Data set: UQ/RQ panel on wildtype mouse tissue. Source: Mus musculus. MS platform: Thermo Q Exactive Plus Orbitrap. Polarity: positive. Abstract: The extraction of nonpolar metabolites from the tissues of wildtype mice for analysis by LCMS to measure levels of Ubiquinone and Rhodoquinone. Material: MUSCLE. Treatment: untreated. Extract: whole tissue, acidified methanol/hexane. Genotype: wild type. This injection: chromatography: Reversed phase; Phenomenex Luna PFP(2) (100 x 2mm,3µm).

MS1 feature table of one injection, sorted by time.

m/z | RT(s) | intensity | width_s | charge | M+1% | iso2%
977.701 | 542 | 2.2e4 | 6 | 1 | 60 | -
975.742 | 542 | 2.1e4 | 2 | - | - | -
681.500 | 542 | 2.0e4 | 2 | - | - | -
716.554 | 542 | 2.0e4 | 6 | - | - | -
825.587 | 542 | 3.0e4 | 14 | - | - | -
880.634 | 542 | 2.8e4 | 3 | - | - | -
789.596 | 542 | 2.3e4 | 2 | - | - | -
812.637 | 542 | 2.2e4 | 2 | - | - | -
751.510 | 542 | 2.0e4 | 4 | - | - | -
648.463 | 542 | 2.5e4 | 1 | - | - | -
638.617 | 542 | 2.2e4 | 2 | - | - | -
750.521 | 542 | 2.0e4 | 4 | - | - | -
943.716 | 542 | 4.8e4 | 1 | - | - | -
811.579 | 542 | 4.4e4 | 6 | - | - | -
671.472 | 542 | 3.6e4 | 4 | - | - | -
847.629 | 542 | 3.1e4 | 18 | - | - | -
783.602 | 542 | 2.6e4 | 2 | - | - | -
815.646 | 542 | 2.5e4 | 3 | - | - | -
888.761 | 542 | 2.3e4 | 1 | - | - | -
674.494 | 542 | 2.2e4 | 5 | - | - | -
813.611 | 543 | 4.4e4 | 9 | - | - | -
903.641 | 543 | 3.2e4 | 1 | 1 | 55 | -
946.730 | 543 | 3.2e4 | 6 | - | - | -
618.620 | 543 | 2.6e4 | 26 | - | - | -
828.621 | 543 | 2.2e4 | 3 | - | - | -
837.590 | 543 | 3.9e4 | 6 | - | - | -
947.731 | 543 | 3.8e4 | 2 | - | - | -
645.458 | 543 | 3.5e4 | 1 | 1 | 49 | -
955.726 | 543 | 3.3e4 | 7 | - | - | -
900.664 | 543 | 3.3e4 | 5 | - | - | -
965.719 | 543 | 2.8e4 | 3 | - | - | -
825.578 | 543 | 2.7e4 | 3 | - | - | -
761.580 | 543 | 2.6e4 | 17 | - | - | -
703.507 | 543 | 2.4e4 | 3 | - | - | -
798.664 | 543 | 2.3e4 | 7 | - | - | -
833.586 | 543 | 2.3e4 | 2 | - | - | -
659.513 | 543 | 2.0e4 | 2 | - | - | -
811.589 | 543 | 3.1e4 | 2 | - | - | -
874.805 | 543 | 2.1e4 | 2 | - | - | -
967.694 | 543 | 3.0e4 | 1 | - | - | -
809.549 | 543 | 2.8e4 | 3 | - | - | -
683.446 | 543 | 2.5e4 | 5 | - | - | -
755.559 | 543 | 2.5e4 | 3 | - | - | -
971.749 | 543 | 2.3e4 | 5 | - | - | -
631.468 | 543 | 2.2e4 | 8 | - | - | -
651.448 | 543 | 2.1e4 | 3 | - | - | -
950.685 | 544 | 2.8e4 | 4 | - | - | -
880.617 | 544 | 2.7e4 | 1 | - | - | -
879.756 | 544 | 2.4e4 | 3 | - | - | -
645.449 | 544 | 3.2e4 | 2 | - | - | -
797.547 | 544 | 2.5e4 | 1 | - | - | -
793.563 | 544 | 2.8e4 | 3 | - | - | -
792.546 | 544 | 2.2e4 | 2 | - | - | -
838.621 | 544 | 2.1e4 | 2 | - | - | -
947.714 | 544 | 3.9e4 | 4 | - | - | -
901.684 | 544 | 3.7e4 | 6 | - | - | -
955.717 | 544 | 2.9e4 | 1 | - | - | -
853.722 | 544 | 2.3e4 | 22 | - | - | -
795.619 | 544 | 2.2e4 | 3 | - | - | -
758.586 | 544 | 2.2e4 | 3 | - | - | -
659.530 | 544 | 2.1e4 | 3 | - | - | -
899.727 | 544 | 5.3e4 | 2 | - | - | -
969.738 | 544 | 2.6e4 | 1 | - | - | -
800.575 | 544 | 2.5e4 | 5 | - | - | -
877.748 | 544 | 2.2e4 | 4 | - | - | -
959.711 | 545 | 2.7e4 | 4 | - | - | -
795.545 | 545 | 2.2e4 | 2 | - | - | -
902.700 | 545 | 2.1e4 | 1 | - | - | -
609.352 | 545 | 2.0e4 | 1 | 1 | 45 | -
957.706 | 545 | 2.9e4 | 21 | - | - | -
830.632 | 545 | 2.2e4 | 3 | - | - | -
783.578 | 545 | 2.1e4 | 1 | - | - | -
621.443 | 545 | 5.6e4 | 8 | - | - | -
942.716 | 545 | 3.2e4 | 1 | - | - | -
965.715 | 545 | 2.8e4 | 1 | - | - | -
792.557 | 545 | 2.4e4 | 3 | - | - | -
812.615 | 545 | 2.3e4 | 1 | - | - | -
853.609 | 545 | 2.3e4 | 2 | 1 | 86 | -
623.376 | 545 | 2.1e4 | 9 | - | - | -
731.403 | 545 | 2.0e4 | 2 | - | - | -
855.641 | 545 | 5.1e4 | 6 | - | - | -
948.722 | 545 | 2.3e4 | 2 | - | - | -
796.660 | 545 | 2.2e4 | 1 | - | - | -
649.452 | 545 | 4.4e4 | 4 | - | - | -
903.655 | 545 | 3.1e4 | 1 | - | - | -
605.410 | 546 | 3.6e4 | 32 | - | - | -
633.445 | 546 | 2.4e4 | 2 | - | - | -
823.571 | 546 | 2.2e4 | 1 | - | - | -
600.475 | 546 | 2.2e4 | 5 | - | - | -
960.719 | 546 | 2.2e4 | 14 | - | - | -
815.645 | 546 | 3.3e4 | 2 | - | - | -
814.633 | 546 | 3.1e4 | 1 | - | - | -
629.478 | 546 | 3.0e4 | 4 | - | - | -
961.724 | 546 | 2.9e4 | 3 | - | - | -
635.446 | 546 | 2.2e4 | 4 | - | - | -
947.701 | 546 | 3.3e4 | 1 | 1 | 70 | -
942.726 | 546 | 3.0e4 | 1 | - | - | -
924.746 | 546 | 5.8e4 | 1 | - | - | -
747.525 | 546 | 3.9e4 | 15 | - | - | -
888.746 | 546 | 3.2e4 | 2 | - | - | -
797.567 | 546 | 2.9e4 | 3 | - | - | -
792.575 | 546 | 2.2e4 | 2 | - | - | -
926.703 | 547 | 5.2e4 | 10 | - | - | -
916.694 | 547 | 4.5e4 | 14 | - | - | -
701.399 | 547 | 4.1e4 | 2 | - | - | -
967.678 | 547 | 2.9e4 | 1 | - | - | -
786.592 | 547 | 2.8e4 | 4 | - | - | -
930.679 | 547 | 2.7e4 | 5 | - | - | -
707.479 | 547 | 2.4e4 | 6 | - | - | -
838.613 | 547 | 2.3e4 | 2 | - | - | -
797.639 | 547 | 2.2e4 | 1 | - | - | -
964.721 | 547 | 2.2e4 | 6 | - | - | -
830.641 | 547 | 2.1e4 | 7 | - | - | -
758.593 | 547 | 2.1e4 | 1 | - | - | -
631.546 | 547 | 2.0e4 | 1 | - | - | -
777.574 | 547 | 2.3e4 | 12 | - | - | -
745.529 | 547 | 2.1e4 | 3 | - | - | -
737.549 | 547 | 2.0e4 | 1 | - | - | -
874.804 | 547 | 2.2e4 | 2 | - | - | -
701.412 | 547 | 3.7e4 | 1 | - | - | -
672.536 | 547 | 2.1e4 | 3 | - | - | -
793.569 | 548 | 2.3e4 | 3 | - | - | -
949.693 | 548 | 4.6e4 | 1 | - | - | -
942.734 | 548 | 2.9e4 | 1 | - | - | -
877.741 | 548 | 2.3e4 | 3 | - | - | -
828.611 | 548 | 2.0e4 | 2 | - | - | -
856.648 | 548 | 4.2e4 | 28 | - | - | -
845.619 | 548 | 3.5e4 | 8 | - | - | -
955.721 | 548 | 3.3e4 | 3 | - | - | -
946.734 | 548 | 3.2e4 | 5 | - | - | -
645.454 | 548 | 2.9e4 | 3 | - | - | -
796.662 | 548 | 2.7e4 | 4 | - | - | -
788.589 | 548 | 2.5e4 | 2 | - | - | -
970.726 | 548 | 2.2e4 | 8 | - | - | -
899.722 | 549 | 5.0e4 | 1 | - | - | -
928.712 | 549 | 4.5e4 | 15 | - | - | -
969.736 | 549 | 3.1e4 | 3 | - | - | -
959.714 | 549 | 2.8e4 | 3 | - | - | -
880.633 | 549 | 2.8e4 | 2 | - | - | -
853.589 | 549 | 2.8e4 | 7 | - | - | -
629.484 | 549 | 2.8e4 | 3 | - | - | -
971.741 | 549 | 2.4e4 | 6 | - | - | -
699.395 | 549 | 2.3e4 | 5 | - | - | -
877.612 | 549 | 2.0e4 | 7 | - | - | -
679.475 | 549 | 3.3e4 | 39 | - | - | -
942.719 | 549 | 3.1e4 | 1 | - | - | -
658.511 | 549 | 2.9e4 | 13 | - | - | -
961.716 | 549 | 2.8e4 | 12 | - | - | -
810.565 | 549 | 2.2e4 | 1 | - | - | -
824.680 | 549 | 2.1e4 | 4 | - | - | -
874.780 | 549 | 2.1e4 | 2 | - | - | -
829.623 | 549 | 3.2e4 | 12 | - | - | -
888.740 | 549 | 2.9e4 | 1 | - | - | -
797.566 | 549 | 2.9e4 | 1 | - | - | -
721.492 | 549 | 2.2e4 | 23 | - | - | -
953.714 | 549 | 4.9e4 | 3 | - | - | -
813.610 | 549 | 4.8e4 | 22 | - | - | -
649.446 | 549 | 4.5e4 | 7 | - | - | -
803.607 | 549 | 4.0e4 | 25 | 1 | 37 | -
814.644 | 549 | 3.9e4 | 11 | - | - | -
840.680 | 549 | 3.9e4 | 13 | - | - | -
757.467 | 549 | 3.9e4 | 4 | - | - | -
811.578 | 549 | 3.9e4 | 15 | - | - | -
952.708 | 549 | 3.7e4 | 6 | - | - | -
950.672 | 549 | 3.4e4 | 3 | - | - | -
645.447 | 549 | 3.4e4 | 2 | - | - | -
963.726 | 549 | 3.4e4 | 9 | - | - | -
605.416 | 549 | 3.3e4 | 1 | - | - | -
671.464 | 549 | 3.3e4 | 4 | - | - | -
965.716 | 549 | 3.2e4 | 1 | - | - | -
770.625 | 549 | 3.0e4 | 10 | - | - | -
930.693 | 549 | 3.0e4 | 4 | - | - | -
900.661 | 549 | 2.7e4 | 5 | - | - | -
793.566 | 549 | 2.7e4 | 2 | - | - | -
798.670 | 549 | 2.7e4 | 1 | - | - | -
683.447 | 549 | 2.7e4 | 4 | - | - | -
833.592 | 549 | 2.6e4 | 15 | - | - | -
792.546 | 549 | 2.4e4 | 4 | - | - | -
873.647 | 549 | 2.3e4 | 1 | - | - | -
755.566 | 549 | 2.1e4 | 3 | 1 | 64 | -
862.612 | 549 | 2.0e4 | 11 | - | - | -
785.574 | 549 | 4.1e4 | 7 | - | - | -
837.588 | 549 | 3.6e4 | 3 | - | - | -
748.540 | 549 | 2.2e4 | 3 | - | - | -
888.763 | 550 | 2.9e4 | 1 | - | - | -
959.715 | 550 | 3.0e4 | 6 | - | - | -
716.552 | 550 | 2.2e4 | 3 | - | - | -
838.609 | 550 | 2.2e4 | 2 | - | - | -
609.355 | 550 | 2.0e4 | 5 | - | - | -
701.399 | 550 | 4.0e4 | 8 | - | - | -
880.635 | 550 | 2.7e4 | 2 | - | - | -
655.490 | 550 | 2.5e4 | 22 | - | - | -
727.463 | 550 | 2.1e4 | 4 | - | - | -
874.809 | 550 | 2.1e4 | 2 | - | - | -
926.694 | 550 | 3.7e4 | 1 | - | - | -
950.682 | 550 | 3.0e4 | 7 | - | - | -
638.613 | 550 | 2.5e4 | 7 | - | - | -
846.620 | 550 | 2.3e4 | 18 | - | - | -
774.562 | 550 | 2.3e4 | 2 | - | - | -
903.641 | 551 | 3.5e4 | 4 | - | - | -
671.469 | 551 | 3.1e4 | 5 | - | - | -
969.728 | 551 | 3.0e4 | 5 | - | - | -
833.439 | 551 | 2.9e4 | 6 | - | - | -
693.468 | 551 | 2.9e4 | 7 | - | - | -
930.677 | 551 | 2.6e4 | 3 | - | - | -
730.554 | 551 | 2.2e4 | 21 | - | - | -
855.640 | 551 | 5.6e4 | 9 | - | - | -
949.683 | 551 | 5.3e4 | 15 | - | - | -
929.685 | 551 | 4.6e4 | 8 | - | - | -
677.480 | 551 | 3.3e4 | 4 | - | - | -
890.651 | 551 | 3.2e4 | 3 | - | - | -
797.567 | 551 | 3.0e4 | 1 | - | - | -
967.704 | 551 | 3.0e4 | 1 | - | - | -
629.614 | 551 | 2.9e4 | 6 | - | - | -
645.456 | 551 | 2.8e4 | 1 | - | - | -
774.568 | 551 | 2.8e4 | 13 | - | - | -
888.743 | 551 | 2.7e4 | 2 | - | - | -
788.598 | 551 | 2.6e4 | 3 | 1 | 76 | -
659.515 | 551 | 2.6e4 | 4 | - | - | -
821.607 | 551 | 2.4e4 | 4 | - | - | -
660.496 | 551 | 2.0e4 | 2 | - | - | -
926.704 | 551 | 4.3e4 | 5 | - | - | -
901.681 | 551 | 3.2e4 | 2 | 1 | 86 | -
965.723 | 551 | 3.0e4 | 3 | - | - | -
661.441 | 551 | 2.3e4 | 2 | - | - | -
639.410 | 551 | 2.2e4 | 4 | - | - | -
900.775 | 551 | 2.0e4 | 3 | - | - | -
899.722 | 551 | 5.0e4 | 2 | - | - | -
843.686 | 551 | 3.2e4 | 1 | - | - | -
954.744 | 551 | 2.6e4 | 2 | - | - | -
758.586 | 551 | 2.3e4 | 5 | - | - | -
771.607 | 551 | 2.2e4 | 11 | - | - | -
616.591 | 552 | 3.8e4 | 15 | - | - | -
955.736 | 552 | 2.4e4 | 1 | - | - | -
638.613 | 552 | 2.1e4 | 1 | - | - | -
621.443 | 552 | 5.3e4 | 28 | - | - | -
839.654 | 552 | 4.3e4 | 4 | - | - | -
757.467 | 552 | 4.0e4 | 10 | - | - | -
947.728 | 552 | 3.3e4 | 2 | - | - | -
803.610 | 552 | 3.0e4 | 2 | 1 | 54 | -
793.563 | 552 | 3.0e4 | 3 | - | - | -
888.761 | 552 | 2.9e4 | 2 | - | - | -
820.601 | 552 | 2.9e4 | 25 | - | - | -
800.573 | 552 | 2.8e4 | 3 | - | - | -
783.618 | 552 | 2.6e4 | 2 | - | - | -
645.445 | 552 | 2.6e4 | 1 | - | - | -
849.604 | 552 | 2.3e4 | 3 | - | - | -
810.543 | 552 | 2.1e4 | 1 | - | - | -
635.458 | 552 | 2.1e4 | 4 | - | - | -
649.453 | 553 | 3.1e4 | 2 | - | - | -
837.602 | 553 | 3.1e4 | 1 | - | - | -
902.691 | 553 | 3.0e4 | 3 | - | - | -
877.757 | 553 | 2.0e4 | 1 | - | - | -
955.726 | 553 | 3.0e4 | 1 | 1 | 59 | -
880.635 | 553 | 2.9e4 | 2 | - | - | -
675.501 | 553 | 2.8e4 | 5 | 1 | 36 | -
809.564 | 553 | 2.4e4 | 2 | - | - | -
753.497 | 553 | 2.3e4 | 5 | - | - | -
699.395 | 553 | 2.1e4 | 2 | - | - | -
901.676 | 553 | 3.0e4 | 1 | - | - | -
786.588 | 553 | 2.3e4 | 2 | - | - | -
888.737 | 553 | 2.1e4 | 1 | - | - | -
879.602 | 553 | 4.9e4 | 3 | - | - | -
949.677 | 553 | 4.9e4 | 1 | - | - | -
759.579 | 553 | 2.9e4 | 3 | - | - | -
815.641 | 553 | 2.5e4 | 2 | - | - | -
793.571 | 553 | 2.4e4 | 2 | - | - | -
821.612 | 553 | 2.2e4 | 2 | - | - | -
968.713 | 553 | 2.1e4 | 1 | - | - | -
903.647 | 553 | 2.9e4 | 1 | - | - | -
967.702 | 554 | 3.7e4 | 2 | - | - | -
877.743 | 554 | 2.8e4 | 1 | - | - | -
874.803 | 554 | 2.4e4 | 1 | - | - | -
797.567 | 554 | 2.4e4 | 2 | - | - | -
947.703 | 554 | 3.1e4 | 2 | - | - | -
788.596 | 554 | 2.6e4 | 3 | - | - | -
774.573 | 554 | 2.5e4 | 2 | - | - | -
605.531 | 554 | 2.3e4 | 4 | - | - | -
750.523 | 554 | 2.1e4 | 18 | - | - | -
861.618 | 554 | 2.9e4 | 7 | - | - | -
638.606 | 554 | 2.1e4 | 2 | - | - | -
900.683 | 554 | 2.1e4 | 4 | - | - | -
649.457 | 555 | 3.2e4 | 1 | - | - | -
785.566 | 555 | 3.3e4 | 1 | - | - | -
605.418 | 555 | 2.9e4 | 2 | - | - | -
810.551 | 555 | 2.1e4 | 7 | - | - | -
693.469 | 555 | 2.7e4 | 2 | - | - | -
853.591 | 555 | 2.3e4 | 4 | - | - | -
809.562 | 555 | 2.2e4 | 3 | - | - | -
902.682 | 555 | 2.5e4 | 1 | - | - | -
659.516 | 555 | 2.2e4 | 4 | - | - | -
839.652 | 556 | 4.0e4 | 3 | - | - | -
916.684 | 556 | 3.8e4 | 2 | - | - | -
796.644 | 556 | 2.4e4 | 7 | - | - | -
828.621 | 556 | 2.1e4 | 2 | - | - | -
621.433 | 556 | 4.4e4 | 2 | - | - | -
683.444 | 556 | 2.4e4 | 5 | - | - | -
971.731 | 556 | 2.1e4 | 2 | - | - | -
879.627 | 556 | 3.3e4 | 1 | 1 | 84 | -
821.603 | 556 | 2.1e4 | 7 | - | - | -
965.714 | 556 | 2.6e4 | 2 | - | - | -
707.486 | 557 | 2.2e4 | 2 | - | - | -
830.639 | 557 | 2.0e4 | 4 | - | - | -
639.418 | 557 | 2.5e4 | 1 | - | - | -
851.596 | 557 | 2.1e4 | 3 | - | - | -
789.604 | 557 | 2.0e4 | 2 | - | - | -
839.667 | 557 | 4.1e4 | 5 | - | - | -
693.464 | 557 | 2.5e4 | 1 | - | - | -
899.722 | 557 | 5.1e4 | 3 | - | - | -
843.688 | 557 | 3.3e4 | 5 | - | - | -
827.598 | 557 | 3.2e4 | 3 | - | - | -
888.739 | 557 | 2.8e4 | 1 | - | - | -
847.630 | 557 | 2.7e4 | 4 | - | - | -
963.721 | 557 | 2.6e4 | 3 | - | - | -
950.669 | 557 | 2.6e4 | 2 | - | - | -
800.576 | 557 | 2.5e4 | 3 | - | - | -
761.572 | 557 | 2.4e4 | 1 | - | - | -
659.529 | 557 | 2.3e4 | 1 | - | - | -
815.640 | 557 | 2.2e4 | 3 | - | - | -
793.571 | 557 | 2.2e4 | 3 | - | - | -
823.587 | 557 | 2.1e4 | 2 | - | - | -
855.637 | 557 | 5.3e4 | 4 | - | - | -
899.746 | 557 | 5.0e4 | 1 | - | - | -
785.579 | 557 | 3.7e4 | 3 | - | - | -
967.694 | 557 | 3.3e4 | 5 | - | - | -
946.731 | 557 | 3.3e4 | 6 | - | - | -
965.727 | 557 | 2.9e4 | 2 | - | - | -
774.564 | 557 | 2.5e4 | 3 | - | - | -
797.566 | 557 | 2.4e4 | 3 | - | - | -
702.416 | 557 | 2.2e4 | 21 | - | - | -
638.613 | 557 | 2.1e4 | 6 | 1 | 61 | -
777.572 | 557 | 2.1e4 | 11 | - | - | -
696.654 | 558 | 2.5e4 | 7 | - | - | -
659.514 | 558 | 2.1e4 | 2 | - | - | -
902.685 | 558 | 3.3e4 | 2 | - | - | -
955.726 | 558 | 3.0e4 | 5 | - | - | -
753.505 | 558 | 2.7e4 | 3 | - | - | -
629.481 | 558 | 2.7e4 | 8 | - | - | -
977.698 | 558 | 2.4e4 | 3 | - | - | -
900.676 | 558 | 2.4e4 | 2 | - | - | -
789.595 | 558 | 2.3e4 | 2 | - | - | -
838.604 | 558 | 2.3e4 | 2 | - | - | -
672.538 | 558 | 2.2e4 | 2 | - | - | -
762.565 | 558 | 2.2e4 | 36 | - | - | -
792.552 | 558 | 2.1e4 | 5 | - | - | -
954.735 | 558 | 2.5e4 | 4 | - | - | -
950.686 | 558 | 2.8e4 | 4 | - | - | -
786.588 | 558 | 2.1e4 | 2 | - | - | -
645.444 | 559 | 2.7e4 | 1 | - | - | -
737.545 | 559 | 2.1e4 | 1 | - | - | -
800.582 | 559 | 2.1e4 | 1 | - | - | -
675.493 | 560 | 3.1e4 | 1 | - | - | -
727.464 | 560 | 2.4e4 | 9 | - | - | -
829.623 | 560 | 3.2e4 | 8 | - | - | -
864.629 | 560 | 2.8e4 | 14 | - | - | -
815.638 | 560 | 2.4e4 | 2 | - | - | -
683.443 | 560 | 2.3e4 | 3 | - | - | -
707.490 | 560 | 2.2e4 | 4 | - | - | -
769.596 | 560 | 2.2e4 | 2 | - | - | -
877.620 | 560 | 2.1e4 | 2 | - | - | -
839.657 | 560 | 5.2e4 | 5 | - | - | -
929.681 | 560 | 5.1e4 | 2 | - | - | -
701.399 | 560 | 5.0e4 | 8 | - | - | -
916.694 | 560 | 4.2e4 | 11 | - | - | -
947.722 | 560 | 3.8e4 | 1 | 1 | 59 | -
827.598 | 560 | 3.6e4 | 8 | 1 | 55 | -
967.706 | 560 | 3.4e4 | 2 | - | - | -
814.648 | 560 | 3.4e4 | 3 | - | - | -
675.505 | 560 | 3.3e4 | 4 | - | - | -
815.653 | 560 | 3.2e4 | 2 | - | - | -
946.729 | 560 | 3.2e4 | 6 | - | - | -
843.688 | 560 | 3.1e4 | 5 | - | - | -
853.589 | 560 | 2.8e4 | 2 | - | - | -
950.664 | 560 | 2.4e4 | 2 | - | - | -
965.713 | 560 | 2.4e4 | 2 | - | - | -
671.473 | 560 | 2.4e4 | 2 | - | - | -
674.497 | 560 | 2.3e4 | 14 | - | - | -
879.604 | 561 | 5.2e4 | 14 | - | - | -
802.604 | 561 | 3.2e4 | 14 | - | - | -
963.721 | 561 | 3.2e4 | 6 | - | - | -
955.723 | 561 | 3.1e4 | 2 | - | - | -
954.734 | 561 | 3.0e4 | 1 | - | - | -
930.683 | 561 | 2.8e4 | 5 | - | - | -
818.598 | 561 | 2.5e4 | 3 | - | - | -
699.395 | 561 | 2.3e4 | 4 | - | - | -
723.504 | 561 | 2.2e4 | 10 | - | - | -
609.355 | 561 | 2.2e4 | 9 | 1 | 25 | -
638.606 | 561 | 2.0e4 | 2 | - | - | -
633.445 | 561 | 2.0e4 | 1 | - | - | -
649.450 | 561 | 3.7e4 | 11 | - | - | -
890.654 | 561 | 3.0e4 | 9 | - | - | -
901.676 | 561 | 2.9e4 | 2 | - | - | -
658.511 | 561 | 2.4e4 | 9 | - | - | -
899.720 | 561 | 4.7e4 | 2 | - | - | -
825.573 | 561 | 3.1e4 | 2 | - | - | -
629.485 | 561 | 2.2e4 | 2 | - | - | -
616.591 | 561 | 3.5e4 | 1 | - | - | -
755.559 | 561 | 2.2e4 | 7 | - | - | -
815.637 | 561 | 2.5e4 | 2 | - | - | -
825.588 | 562 | 2.8e4 | 2 | - | - | -
